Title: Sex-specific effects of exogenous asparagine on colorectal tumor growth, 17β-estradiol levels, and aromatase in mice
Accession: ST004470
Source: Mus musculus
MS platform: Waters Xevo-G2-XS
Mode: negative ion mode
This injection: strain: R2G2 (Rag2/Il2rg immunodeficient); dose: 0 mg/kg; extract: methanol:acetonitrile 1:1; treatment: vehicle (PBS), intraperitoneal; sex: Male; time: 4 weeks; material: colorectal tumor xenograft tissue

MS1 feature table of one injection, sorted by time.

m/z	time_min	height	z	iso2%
469.028	5.40	4.1e4	1	3
656.996	5.40	1.4e4	1	-
427.018	5.40	1.3e4	1	-
738.998	5.40	8.1e3	1	-
410.987	5.40	2.0e4	1	-
345.015	5.40	1.6e4	1	-
328.982	5.40	1.3e4	1	-
263.011	5.40	8.7e3	1	-
509.020	5.40	8.3e3	1	-
246.979	5.41	1.2e4	-	-
130.060	5.54	1.1e4	-	-
283.112	5.55	4.3e4	1	-
187.095	5.55	8.6e3	1	2
245.042	5.61	9.3e3	1	-
145.061	5.99	3.2e4	1	1
242.077	6.17	1.2e4	-	-
179.054	6.25	2.3e4	1	1
634.068	6.30	1.6e4	1	7
214.047	6.33	1.4e4	1	2
188.054	6.39	1.8e4	1	2
174.039	6.49	1.3e5	1	1
130.048	6.49	9.9e3	-	-
128.034	6.50	2.3e4	-	-
146.044	6.50	6.8e4	1	1
633.085	6.59	1.3e4	1	6
132.029	6.63	8.7e3	-	-
115.002	6.70	2.8e4	-	-
133.014	6.70	7.0e4	1	1
650.063	6.83	1.0e4	1	6
346.054	7.00	1.3e4	1	3
194.926	7.10	1.1e4	-	-
96.958	7.10	2.8e4	1	5
606.075	7.14	2.9e5	1	3
481.056	7.15	9.6e3	2	-
333.058	7.16	1.2e4	1	3
238.889	7.19	2.1e4	-	-
469.542	7.27	1.2e4	2	-
503.160	7.27	9.2e3	1	6
601.136	7.28	1.1e4	-	-
445.051	7.32	1.5e4	1	3
